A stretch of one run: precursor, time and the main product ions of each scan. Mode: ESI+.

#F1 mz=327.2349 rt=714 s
mass_to_charge <- c(95.088, 97.101, 104.057, 108.962, 113.969, 116.989, 117.077, 123.117, 135.114, 139.111, 143.084, 145.105, 146.108, 166.097, 167.136, 185.145, 199.102, 211.140, 230.878, 238.021, 245.136, 255.215, 285.289, 286.294, 293.230, 315.268, 325.225, 327.234)
rel_int <- c(138, 79, 84, 82, 81, 93, 91, 79, 81, 117, 91, 87, 96, 85, 87, 99, 82, 124, 96, 87, 88, 109, 93, 91, 96, 100, 88, 999)

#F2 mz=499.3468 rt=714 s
mass_to_charge <- c(107.097, 149.133, 165.097, 166.113, 175.150, 177.084, 186.982, 195.136, 197.132, 199.152, 217.198, 225.169, 233.230, 249.044, 257.165, 278.136, 295.068, 301.144, 302.192, 327.232, 330.222, 360.710, 371.053, 396.052, 409.307, 481.326, 497.367, 499.345)
rel_int <- c(102, 142, 96, 87, 120, 142, 88, 87, 96, 85, 93, 93, 85, 88, 85, 85, 90, 97, 99, 85, 85, 97, 88, 99, 87, 128, 144, 999)

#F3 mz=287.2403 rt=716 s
mass_to_charge <- c(117.072, 131.085, 135.119, 137.129, 143.088, 155.087, 157.103, 159.119, 161.131, 165.134, 172.121, 173.133, 175.113, 175.151, 191.145, 201.057, 203.140, 213.166, 215.181, 215.854, 217.155, 218.173, 229.153, 229.195, 269.235, 270.243, 285.226, 287.241)
rel_int <- c(175, 305, 215, 173, 318, 159, 300, 280, 222, 145, 164, 347, 166, 155, 177, 260, 161, 163, 276, 141, 215, 150, 166, 197, 336, 188, 157, 999)

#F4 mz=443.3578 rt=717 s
mass_to_charge <- c(109.102, 112.086, 120.972, 121.100, 125.139, 135.114, 139.080, 147.116, 149.097, 150.097, 159.096, 163.012, 163.116, 165.094, 165.118, 166.100, 170.115, 182.170, 188.072, 189.085, 189.167, 203.179, 205.101, 206.041, 220.071, 231.134, 231.216, 315.254)
rel_int <- c(50, 49, 46, 48, 55, 48, 51, 46, 999, 65, 113, 56, 61, 102, 46, 51, 48, 51, 205, 50, 74, 88, 52, 46, 55, 47, 48, 47)

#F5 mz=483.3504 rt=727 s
mass_to_charge <- c(94.069, 97.068, 150.933, 162.140, 165.094, 167.012, 176.155, 178.169, 191.118, 195.099, 229.011, 233.179, 234.059, 276.937, 289.095, 296.137, 319.190, 321.078, 323.247, 331.267, 335.250, 396.214, 444.273, 465.336, 466.344, 468.368, 481.370, 483.352)
rel_int <- c(117, 121, 132, 95, 96, 101, 106, 96, 132, 93, 101, 104, 101, 96, 118, 93, 106, 96, 113, 95, 93, 115, 99, 408, 255, 99, 106, 999)

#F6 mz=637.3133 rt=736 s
mass_to_charge <- c(147.119, 148.123, 175.019, 189.167, 227.048, 239.050, 240.050, 295.113, 325.218, 327.233, 328.236, 335.257, 336.265, 337.028, 338.030, 351.173, 393.091, 394.092, 449.158, 469.126, 470.126, 525.187, 526.189, 581.250, 581.347, 582.253, 583.257, 637.314)
rel_int <- c(63, 26, 24, 26, 24, 59, 28, 48, 24, 136, 25, 95, 47, 407, 45, 24, 401, 81, 25, 115, 32, 440, 113, 999, 26, 356, 66, 288)

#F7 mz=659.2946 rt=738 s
mass_to_charge <- c(135.121, 193.108, 222.047, 245.235, 274.244, 283.117, 292.221, 301.059, 304.167, 321.121, 321.196, 335.130, 335.257, 336.264, 343.234, 345.236, 347.301, 351.228, 359.283, 369.198, 384.916, 391.157, 436.257, 458.168, 526.186, 643.475, 657.428, 659.297)
rel_int <- c(230, 149, 140, 184, 136, 161, 128, 134, 130, 180, 132, 182, 970, 165, 168, 155, 172, 155, 134, 130, 134, 130, 134, 157, 197, 136, 145, 999)

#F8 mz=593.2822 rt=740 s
mass_to_charge <- c(109.101, 111.021, 123.124, 135.091, 151.121, 159.121, 168.099, 180.102, 273.192, 277.216, 285.225, 291.225, 295.219, 298.942, 312.325, 327.230, 336.250, 340.046, 345.182, 449.260, 470.268, 520.251, 533.260, 534.178, 534.264, 535.254, 565.254, 593.279)
rel_int <- c(106, 97, 97, 163, 97, 97, 135, 120, 124, 120, 106, 94, 91, 91, 129, 91, 105, 91, 149, 95, 167, 91, 231, 126, 171, 130, 128, 999)

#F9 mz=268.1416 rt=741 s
mass_to_charge <- c(145.105, 173.063, 182.087, 183.066, 189.102, 193.087, 195.095, 196.086, 197.109, 200.086, 201.097, 202.101, 203.108, 204.118, 209.108, 210.113, 211.124, 214.107, 216.100, 217.126, 218.102, 218.128, 219.143, 222.112, 223.105, 224.121, 233.148, 238.131)
rel_int <- c(196, 130, 198, 150, 205, 142, 727, 150, 154, 222, 229, 485, 224, 319, 999, 466, 201, 229, 254, 191, 137, 254, 220, 174, 360, 591, 169, 895)

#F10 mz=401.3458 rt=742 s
mass_to_charge <- c(109.067, 137.062, 138.063, 149.097, 151.077, 163.077, 165.093, 177.093, 178.095, 191.109, 205.122)
rel_int <- c(56, 999, 110, 22, 105, 102, 24, 303, 70, 80, 39)

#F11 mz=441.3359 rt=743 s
mass_to_charge <- c(111.115, 135.120, 145.109, 149.099, 153.121, 154.087, 155.993, 158.035, 165.090, 170.994, 176.006, 187.147, 191.105, 192.000, 197.193, 199.071, 209.156, 219.173, 229.047, 232.129, 233.186, 245.240, 300.293, 305.283, 318.224, 351.202, 439.516, 441.341)
rel_int <- c(133, 113, 145, 152, 115, 122, 122, 375, 262, 117, 113, 120, 170, 124, 134, 161, 127, 221, 127, 133, 120, 125, 122, 154, 125, 118, 115, 999)

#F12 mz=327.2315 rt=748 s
mass_to_charge <- c(106.084, 109.109, 121.101, 123.119, 134.058, 137.138, 140.067, 141.064, 145.098, 147.122, 149.127, 165.126, 173.169, 189.047, 195.107, 197.073, 207.137, 208.194, 217.122, 222.103, 231.206, 265.053, 271.142, 271.250, 277.138, 295.155, 325.207, 327.234)
rel_int <- c(81, 74, 69, 117, 68, 89, 72, 68, 62, 77, 102, 65, 66, 82, 77, 62, 65, 61, 66, 72, 76, 74, 73, 104, 64, 81, 74, 999)

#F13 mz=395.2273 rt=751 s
mass_to_charge <- c(126.968, 131.003, 140.994, 143.002, 147.015, 151.010, 152.999, 156.981, 157.018, 158.998, 160.992, 167.014, 170.996, 173.012, 174.992, 176.987, 181.052, 184.988, 185.014, 186.992, 189.009, 195.071, 199.005, 227.065, 272.132, 313.166, 315.171, 349.194)
rel_int <- c(267, 333, 240, 303, 230, 224, 325, 336, 242, 674, 232, 318, 740, 520, 999, 452, 305, 653, 527, 250, 651, 358, 343, 235, 255, 331, 331, 313)

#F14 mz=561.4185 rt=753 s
mass_to_charge <- c(102.090, 143.079, 187.106, 188.116, 209.188, 247.056, 281.171, 282.938, 283.186, 301.211, 309.205, 310.373, 311.227, 317.069, 332.269, 337.238, 339.255, 397.326, 413.301, 435.298, 466.267, 500.143, 543.404, 558.383, 559.267, 559.404, 559.515, 561.416)
rel_int <- c(140, 131, 154, 162, 129, 140, 176, 162, 172, 144, 172, 131, 144, 131, 146, 225, 216, 168, 135, 135, 166, 174, 131, 142, 477, 402, 202, 999)

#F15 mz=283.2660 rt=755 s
mass_to_charge <- c(49.061, 95.086, 97.065, 99.085, 107.087, 108.095, 110.954, 112.122, 116.108, 121.102, 122.108, 135.115, 140.111, 140.995, 143.091, 145.111, 149.133, 152.117, 153.132, 163.152, 167.139, 172.172, 181.028, 185.113, 210.098, 210.881, 210.908, 247.246)
rel_int <- c(317, 529, 400, 549, 920, 351, 460, 341, 366, 905, 549, 554, 326, 336, 410, 410, 999, 321, 564, 534, 663, 317, 321, 321, 366, 346, 326, 658)

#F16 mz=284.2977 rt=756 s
mass_to_charge <- c(91.060, 99.972, 107.087, 108.047, 109.104, 112.077, 116.124, 121.102, 134.097, 135.052, 135.124, 136.128, 137.143, 139.105, 143.087, 149.135, 153.123, 159.088, 161.101, 163.150, 177.166, 178.172, 185.139, 214.156, 215.896, 252.927, 254.209, 284.297)
rel_int <- c(153, 149, 220, 172, 166, 151, 149, 186, 234, 220, 238, 157, 143, 157, 238, 208, 216, 166, 228, 200, 228, 220, 230, 155, 307, 155, 165, 999)

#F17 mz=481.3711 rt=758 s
mass_to_charge <- c(97.068, 138.001, 140.080, 171.005, 181.049, 195.147, 203.109, 221.124, 228.245, 228.275, 231.935, 237.177, 296.982, 303.689, 324.975, 330.962, 331.007, 343.998, 349.093, 353.037, 382.331, 409.161, 430.686, 459.032, 463.381, 479.315, 479.340, 481.367)
rel_int <- c(112, 114, 114, 116, 140, 116, 138, 114, 144, 114, 137, 114, 114, 118, 120, 116, 170, 118, 120, 129, 153, 123, 116, 137, 122, 245, 155, 999)

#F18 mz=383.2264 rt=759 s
mass_to_charge <- c(95.089, 111.078, 135.121, 141.025, 143.003, 143.041, 144.985, 155.021, 155.990, 163.148, 167.041, 167.147, 169.036, 170.044, 198.179, 205.013, 213.093, 213.200, 215.030, 223.212, 225.045, 236.107, 237.110, 338.344, 338.416, 339.351, 345.218, 383.224)
rel_int <- c(67, 50, 63, 53, 56, 99, 49, 69, 56, 49, 49, 53, 95, 57, 49, 75, 62, 51, 49, 53, 54, 67, 49, 110, 56, 50, 49, 999)

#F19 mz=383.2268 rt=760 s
mass_to_charge <- c(124.968, 131.087, 139.109, 142.118, 149.132, 151.006, 155.019, 159.011, 172.991, 176.980, 177.054, 178.978, 187.010, 191.005, 195.046, 203.021, 214.005, 254.078, 271.243, 295.115, 297.301, 321.321, 322.323, 338.341, 338.413, 339.169, 381.288, 383.225)
rel_int <- c(102, 64, 65, 82, 88, 62, 67, 70, 110, 73, 70, 91, 160, 81, 85, 84, 60, 61, 60, 60, 70, 67, 85, 106, 65, 133, 165, 999)

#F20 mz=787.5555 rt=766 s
mass_to_charge <- c(120.096, 123.117, 327.244, 339.276, 350.312, 353.235, 355.262, 356.263, 357.289, 373.277, 395.257, 396.269, 398.284, 407.309, 415.286, 536.212, 546.140, 560.339, 579.476, 617.268, 618.494, 714.648, 717.105, 731.553, 744.704, 769.562, 785.556, 787.553)
rel_int <- c(22, 34, 22, 29, 24, 25, 44, 29, 25, 22, 72, 44, 34, 22, 41, 23, 22, 23, 26, 24, 25, 23, 27, 30, 25, 26, 36, 999)

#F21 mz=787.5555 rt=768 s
mass_to_charge <- c(66.906, 147.128, 155.115, 177.110, 184.071, 216.162, 239.171, 283.157, 338.277, 339.256, 355.256, 374.958, 395.267, 397.272, 397.341, 415.277, 428.337, 430.302, 462.277, 483.339, 505.324, 516.286, 580.917, 597.388, 617.484, 746.843, 772.565, 787.552)
rel_int <- c(75, 73, 108, 75, 243, 125, 82, 74, 77, 74, 157, 81, 180, 177, 81, 98, 77, 73, 82, 110, 76, 73, 81, 89, 125, 73, 88, 999)

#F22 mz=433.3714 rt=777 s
mass_to_charge <- c(79.027, 93.073, 95.088, 108.063, 123.083, 133.084, 138.122, 148.840, 149.100, 150.073, 151.076, 152.081, 163.111, 163.148, 165.090, 166.104, 173.015, 191.110, 205.015, 205.123, 218.189, 271.070, 286.263, 299.247, 325.230, 357.307, 415.351, 415.381)
rel_int <- c(47, 47, 45, 58, 130, 60, 45, 43, 44, 78, 999, 160, 43, 50, 106, 43, 73, 134, 51, 82, 47, 43, 43, 45, 46, 43, 67, 54)

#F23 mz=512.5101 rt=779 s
mass_to_charge <- c(109.103, 141.034, 149.138, 160.990, 187.054, 189.115, 190.882, 205.120, 209.087, 212.951, 225.176, 230.101, 238.176, 256.263, 257.267, 264.936, 283.266, 284.266, 286.098, 311.985, 317.214, 351.119, 375.185, 394.102, 399.245, 434.336, 495.334, 512.509)
rel_int <- c(113, 92, 103, 93, 89, 100, 98, 92, 126, 93, 103, 105, 107, 784, 148, 108, 999, 259, 98, 98, 95, 125, 100, 100, 97, 89, 100, 663)

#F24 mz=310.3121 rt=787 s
mass_to_charge <- c(62.982, 128.983, 130.115, 132.092, 142.073, 149.080, 152.979, 158.846, 168.870, 177.078, 183.173, 184.070, 184.173, 191.187, 201.811, 203.024, 204.136, 219.907, 227.066, 227.105, 236.116, 238.265, 247.124, 252.980, 255.875, 256.307, 271.872, 310.314)
rel_int <- c(123, 174, 121, 106, 114, 102, 135, 129, 224, 102, 171, 131, 123, 110, 110, 114, 102, 129, 108, 116, 114, 119, 106, 110, 110, 125, 110, 999)

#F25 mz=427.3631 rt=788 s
mass_to_charge <- c(71.014, 99.968, 109.105, 119.085, 123.115, 133.098, 137.094, 145.959, 153.023, 156.978, 158.999, 161.136, 162.023, 165.092, 165.120, 166.099, 175.005, 178.143, 184.900, 186.981, 191.004, 199.025, 200.011, 223.219, 287.205, 324.320, 324.345, 425.362)
rel_int <- c(102, 107, 100, 173, 103, 117, 100, 130, 102, 113, 100, 127, 108, 999, 117, 202, 100, 112, 117, 167, 102, 97, 105, 113, 98, 98, 170, 103)

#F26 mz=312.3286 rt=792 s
mass_to_charge <- c(105.067, 107.094, 108.125, 115.060, 121.065, 131.121, 144.138, 148.086, 151.089, 166.163, 172.090, 173.140, 176.111, 181.065, 185.086, 185.143, 191.083, 218.989, 235.106, 237.073, 241.087, 241.112, 256.071, 256.272, 287.899, 310.271, 310.309, 312.329)
rel_int <- c(100, 95, 112, 105, 100, 97, 135, 112, 107, 91, 97, 114, 107, 91, 104, 102, 98, 93, 97, 136, 98, 107, 159, 110, 91, 135, 223, 999)

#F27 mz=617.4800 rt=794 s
mass_to_charge <- c(97.103, 121.105, 137.136, 204.210, 223.099, 226.180, 248.993, 295.210, 315.139, 320.244, 321.238, 335.222, 336.225, 337.239, 338.243, 339.192, 339.253, 340.250, 558.009, 570.472, 599.462, 600.503, 601.508, 612.416, 614.168, 614.457, 615.464, 617.480)
rel_int <- c(27, 26, 26, 28, 26, 25, 28, 25, 25, 42, 36, 77, 28, 170, 78, 27, 161, 37, 35, 27, 45, 27, 27, 30, 26, 28, 288, 999)

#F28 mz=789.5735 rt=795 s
mass_to_charge <- c(134.110, 135.139, 184.076, 186.118, 192.137, 199.176, 303.903, 312.284, 339.261, 357.276, 358.284, 359.291, 397.273, 398.272, 399.277, 415.285, 416.286, 487.359, 550.832, 562.552, 594.268, 728.074, 752.601, 765.036, 787.341, 787.535, 787.574, 789.572)
rel_int <- c(8, 8, 8, 9, 11, 9, 9, 9, 17, 12, 22, 11, 95, 19, 8, 65, 23, 9, 9, 8, 9, 9, 10, 8, 9, 11, 16, 999)

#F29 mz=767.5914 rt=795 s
mass_to_charge <- c(135.117, 149.132, 161.134, 175.150, 181.125, 189.166, 195.139, 203.183, 207.139, 215.180, 221.154, 229.198, 235.172, 243.212, 247.170, 261.186, 263.200, 275.202, 321.258, 339.272, 340.275, 355.265, 357.283, 358.285, 359.289, 375.293, 713.556)
rel_int <- c(22, 26, 21, 38, 22, 24, 51, 22, 23, 40, 39, 45, 27, 42, 45, 25, 21, 49, 43, 115, 32, 22, 999, 298, 47, 23, 27)

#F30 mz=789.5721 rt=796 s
mass_to_charge <- c(97.099, 105.108, 107.090, 175.134, 259.138, 289.213, 345.403, 357.280, 358.285, 359.289, 397.272, 398.282, 406.030, 415.284, 416.290, 416.364, 420.850, 433.298, 547.688, 563.198, 631.566, 696.952, 746.685, 777.829, 778.648, 787.364, 787.555, 789.572)
rel_int <- c(6, 6, 7, 11, 6, 7, 7, 26, 27, 16, 56, 33, 7, 66, 20, 6, 6, 18, 8, 7, 7, 7, 7, 6, 7, 7, 12, 999)

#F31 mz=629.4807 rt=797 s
mass_to_charge <- c(135.115, 169.102, 170.003, 190.800, 221.283, 225.010, 235.902, 249.148, 265.201, 267.147, 268.741, 320.234, 323.150, 331.151, 336.240, 337.934, 343.217, 344.235, 351.198, 355.142, 491.303, 511.411, 611.481, 613.458, 626.452, 627.399, 627.468, 629.480)
rel_int <- c(133, 75, 80, 80, 96, 75, 76, 125, 96, 94, 75, 96, 80, 99, 79, 92, 130, 134, 83, 75, 82, 76, 171, 92, 110, 80, 462, 999)

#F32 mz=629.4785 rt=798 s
mass_to_charge <- c(95.080, 133.001, 136.086, 141.093, 146.107, 219.987, 220.137, 263.240, 276.110, 304.073, 317.219, 329.235, 329.300, 333.291, 336.258, 343.224, 349.234, 369.199, 375.327, 427.067, 444.234, 447.260, 571.294, 612.473, 626.455, 626.632, 627.464, 629.481)
rel_int <- c(62, 62, 69, 67, 77, 68, 68, 78, 61, 66, 76, 68, 66, 72, 66, 106, 68, 63, 78, 73, 62, 81, 62, 80, 71, 135, 407, 999)

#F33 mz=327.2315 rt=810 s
mass_to_charge <- c(71.930, 109.103, 143.087, 148.983, 159.119, 163.151, 186.232, 192.879, 194.868, 195.143, 201.190, 203.086, 207.129, 210.132, 215.894, 220.869, 227.016, 230.916, 231.094, 235.243, 256.259, 256.304, 268.126, 284.294, 298.968, 325.214, 325.327, 327.230)
rel_int <- c(68, 63, 63, 63, 72, 74, 77, 75, 80, 62, 62, 67, 65, 66, 63, 102, 67, 63, 67, 73, 222, 74, 80, 72, 71, 125, 83, 999)

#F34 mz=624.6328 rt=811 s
mass_to_charge <- c(137.096, 159.086, 184.883, 204.153, 233.190, 249.115, 268.279, 280.281, 292.171, 299.236, 311.295, 312.298, 340.356, 341.383, 358.384, 365.315, 455.983, 469.339, 525.345, 529.892, 540.016, 541.009, 558.029, 621.413, 622.030, 622.097, 623.041, 624.623)
rel_int <- c(109, 97, 105, 106, 101, 109, 119, 98, 97, 105, 214, 156, 276, 175, 136, 115, 158, 97, 111, 147, 259, 115, 125, 97, 999, 126, 329, 421)

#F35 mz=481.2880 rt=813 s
mass_to_charge <- c(107.088, 111.046, 113.858, 147.915, 153.059, 156.089, 197.131, 201.975, 224.021, 224.166, 227.224, 267.134, 301.151, 326.295, 327.841, 343.232, 351.298, 362.087, 420.202, 421.143, 422.364, 437.348, 461.425, 463.441, 479.109, 479.148, 479.433, 481.287)
rel_int <- c(131, 94, 106, 99, 97, 99, 118, 104, 99, 99, 95, 114, 99, 97, 94, 148, 95, 99, 124, 150, 136, 97, 107, 97, 101, 99, 99, 999)

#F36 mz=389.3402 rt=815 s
mass_to_charge <- c(58.067, 119.090, 121.048, 133.933, 140.068, 149.023, 150.029, 162.882, 179.133, 184.974, 199.137, 201.173, 205.159, 226.176, 228.070, 232.940, 233.083, 260.111, 264.092, 292.184, 310.109, 321.159, 333.889, 343.304, 345.199, 350.892, 352.189, 387.271)
rel_int <- c(84, 87, 97, 91, 97, 999, 124, 102, 76, 101, 104, 74, 84, 91, 84, 74, 82, 87, 80, 90, 84, 80, 122, 80, 76, 93, 85, 139)

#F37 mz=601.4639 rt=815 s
mass_to_charge <- c(95.084, 98.104, 107.091, 138.052, 210.178, 237.158, 245.237, 253.258, 273.180, 307.144, 307.200, 322.253, 343.245, 379.319, 410.262, 411.333, 431.225, 436.081, 438.125, 480.117, 482.294, 534.334, 536.087, 551.993, 584.474, 599.473, 599.537, 601.472)
rel_int <- c(78, 69, 90, 103, 71, 75, 82, 69, 78, 75, 83, 75, 72, 74, 73, 90, 85, 83, 88, 80, 92, 85, 79, 85, 126, 115, 140, 999)

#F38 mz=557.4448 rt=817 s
mass_to_charge <- c(105.069, 167.079, 180.875, 193.121, 195.991, 202.073, 206.100, 225.176, 232.062, 243.904, 249.081, 267.004, 316.121, 332.264, 335.271, 339.986, 345.159, 389.115, 413.364, 416.153, 435.156, 523.433, 523.524, 529.174, 531.229, 541.486, 555.392, 557.445)
rel_int <- c(28, 32, 37, 35, 36, 34, 33, 33, 30, 32, 39, 28, 31, 32, 34, 31, 42, 35, 33, 36, 30, 30, 33, 30, 35, 32, 40, 999)

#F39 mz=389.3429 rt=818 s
mass_to_charge <- c(105.034, 105.067, 109.103, 121.030, 148.983, 149.026, 150.028, 174.963, 189.167, 195.115, 197.089, 212.945, 215.181, 223.013, 233.123, 239.020, 257.116, 280.174, 282.027, 329.127, 330.134, 343.146, 343.194, 345.323, 347.316, 372.790, 387.207, 389.346)
rel_int <- c(100, 130, 116, 150, 112, 999, 112, 128, 102, 108, 132, 116, 120, 134, 112, 110, 108, 106, 108, 132, 112, 104, 108, 106, 106, 104, 102, 152)

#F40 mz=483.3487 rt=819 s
mass_to_charge <- c(116.984, 135.123, 157.975, 158.973, 187.019, 219.183, 234.150, 243.032, 245.225, 250.083, 268.233, 277.211, 291.916, 299.102, 343.225, 375.897, 381.324, 386.656, 405.041, 411.846, 416.011, 439.352, 463.454, 481.262, 481.294, 481.368, 481.561, 483.351)
rel_int <- c(61, 66, 64, 61, 66, 68, 60, 73, 68, 62, 58, 70, 56, 62, 78, 78, 70, 70, 59, 61, 60, 103, 101, 60, 113, 69, 94, 999)

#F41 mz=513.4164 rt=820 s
mass_to_charge <- c(111.078, 121.105, 124.087, 151.023, 158.966, 162.008, 184.894, 215.175, 230.086, 245.106, 256.261, 258.252, 265.191, 268.083, 281.987, 283.260, 301.137, 313.222, 333.127, 345.074, 381.258, 389.303, 425.253, 453.893, 454.774, 511.367, 511.514, 513.416)
rel_int <- c(22, 22, 24, 20, 21, 21, 26, 22, 27, 26, 38, 20, 26, 21, 21, 36, 23, 22, 21, 22, 27, 27, 25, 36, 21, 22, 24, 999)

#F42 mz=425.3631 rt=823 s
mass_to_charge <- c(101.074, 116.977, 117.092, 120.055, 131.003, 146.995, 152.996, 167.033, 174.013, 174.991, 176.985, 179.014, 181.020, 184.991, 190.999, 198.994, 199.028, 211.095, 241.077, 287.215, 296.345, 309.158, 327.232, 340.357, 341.212, 343.200, 383.177, 425.363)
rel_int <- c(18, 16, 15, 17, 18, 21, 20, 24, 22, 17, 16, 22, 16, 16, 16, 18, 16, 17, 17, 17, 20, 22, 17, 16, 17, 17, 18, 999)

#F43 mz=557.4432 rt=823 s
mass_to_charge <- c(131.087, 137.113, 139.107, 158.966, 163.911, 175.123, 179.118, 184.894, 185.900, 187.056, 207.212, 231.058, 233.177, 251.033, 255.067, 261.144, 284.801, 335.187, 337.962, 349.854, 393.341, 415.128, 477.266, 542.480, 551.938, 555.393, 555.423, 557.445)
rel_int <- c(89, 93, 93, 84, 93, 101, 96, 93, 89, 100, 110, 86, 91, 108, 93, 101, 112, 101, 86, 86, 86, 103, 122, 91, 98, 147, 269, 999)

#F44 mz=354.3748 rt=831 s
mass_to_charge <- c(61.035, 80.061, 102.089, 137.045, 158.154, 172.088, 179.048, 184.165, 184.975, 188.151, 201.162, 222.026, 230.116, 238.182, 251.023, 258.162, 264.202, 274.151, 279.299, 284.297, 285.302, 303.304, 310.312, 314.215, 320.173, 335.002, 340.056, 354.377)
rel_int <- c(22, 20, 77, 29, 36, 22, 22, 23, 28, 22, 21, 22, 25, 21, 22, 20, 21, 24, 19, 421, 104, 22, 19, 19, 20, 23, 21, 999)

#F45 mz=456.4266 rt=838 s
mass_to_charge <- c(103.041, 149.041, 157.014, 160.063, 165.088, 165.162, 184.043, 187.035, 201.176, 205.062, 232.164, 236.039, 239.192, 243.174, 244.173, 246.181, 258.089, 274.230, 295.797, 313.134, 313.218, 329.047, 366.183, 413.254, 422.899, 441.396, 444.828, 456.420)
rel_int <- c(51, 64, 63, 50, 67, 67, 51, 61, 57, 74, 61, 49, 53, 81, 58, 63, 77, 56, 62, 58, 62, 49, 60, 77, 62, 54, 74, 999)

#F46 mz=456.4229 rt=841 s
mass_to_charge <- c(115.076, 119.096, 151.088, 153.079, 190.901, 191.099, 205.128, 216.203, 220.904, 233.128, 293.075, 299.198, 316.198, 321.242, 345.343, 359.146, 359.376, 361.017, 408.343, 411.377, 412.370, 413.262, 441.472, 454.236, 454.353, 454.392, 454.502, 456.423)
rel_int <- c(151, 97, 101, 126, 132, 99, 134, 116, 110, 110, 157, 110, 124, 159, 118, 136, 124, 141, 105, 118, 114, 126, 116, 134, 101, 130, 97, 999)

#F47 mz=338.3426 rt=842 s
mass_to_charge <- c(113.085, 120.046, 135.113, 140.103, 151.154, 163.145, 173.058, 181.177, 182.157, 183.106, 191.140, 195.173, 196.074, 203.182, 213.133, 233.147, 243.140, 243.205, 255.096, 284.086, 284.221, 284.293, 291.196, 299.167, 307.036, 308.058, 336.805, 338.344)
rel_int <- c(88, 85, 81, 102, 68, 72, 72, 71, 72, 75, 75, 77, 77, 77, 88, 77, 74, 84, 87, 74, 116, 90, 84, 87, 94, 84, 85, 999)

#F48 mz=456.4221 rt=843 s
mass_to_charge <- c(87.977, 112.994, 163.199, 171.168, 184.890, 187.033, 190.962, 203.063, 219.029, 290.095, 290.935, 291.122, 308.298, 315.159, 315.198, 317.142, 318.294, 322.117, 357.829, 374.657, 383.317, 390.892, 402.396, 419.089, 421.200, 453.470, 454.365, 456.421)
rel_int <- c(104, 110, 109, 83, 89, 103, 70, 73, 101, 74, 71, 73, 68, 79, 68, 106, 91, 77, 82, 132, 117, 76, 73, 97, 70, 97, 206, 999)

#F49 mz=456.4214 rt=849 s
mass_to_charge <- c(107.085, 118.092, 119.090, 120.966, 166.130, 177.093, 190.029, 205.111, 209.130, 230.161, 233.095, 235.039, 239.066, 261.174, 266.173, 272.229, 289.148, 296.013, 302.149, 325.168, 345.245, 347.182, 394.359, 408.404, 412.366, 429.073, 453.321, 456.420)
rel_int <- c(76, 78, 98, 89, 127, 76, 78, 78, 79, 108, 84, 101, 82, 78, 79, 95, 94, 90, 76, 95, 90, 78, 101, 84, 79, 94, 78, 999)

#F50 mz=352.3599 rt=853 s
mass_to_charge <- c(99.047, 107.968, 133.014, 156.136, 172.140, 175.120, 175.147, 178.020, 179.080, 189.022, 191.003, 194.863, 201.165, 202.981, 205.134, 217.887, 234.889, 245.227, 260.053, 264.046, 273.013, 279.100, 284.302, 313.208, 332.104, 332.340, 340.122, 352.359)
rel_int <- c(83, 79, 66, 66, 92, 73, 97, 71, 72, 71, 62, 64, 78, 66, 78, 73, 70, 67, 61, 62, 70, 74, 101, 70, 61, 68, 67, 999)

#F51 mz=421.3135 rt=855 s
mass_to_charge <- c(96.954, 120.967, 126.973, 146.988, 147.079, 150.976, 153.056, 164.071, 164.999, 170.999, 181.059, 191.110, 201.938, 203.055, 215.047, 277.830, 291.112, 295.168, 309.196, 309.959, 310.176, 363.233, 365.257, 366.245, 376.193, 395.065, 415.508, 421.311)
rel_int <- c(84, 63, 61, 130, 86, 80, 120, 61, 69, 78, 69, 71, 69, 64, 59, 64, 66, 80, 117, 69, 83, 61, 303, 75, 75, 65, 70, 999)

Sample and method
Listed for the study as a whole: Homo sapiens, Rattus norvegicus
Instrument: maXis
Preparation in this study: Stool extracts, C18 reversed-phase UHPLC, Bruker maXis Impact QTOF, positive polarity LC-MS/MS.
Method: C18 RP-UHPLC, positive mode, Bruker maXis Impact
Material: stool
Title: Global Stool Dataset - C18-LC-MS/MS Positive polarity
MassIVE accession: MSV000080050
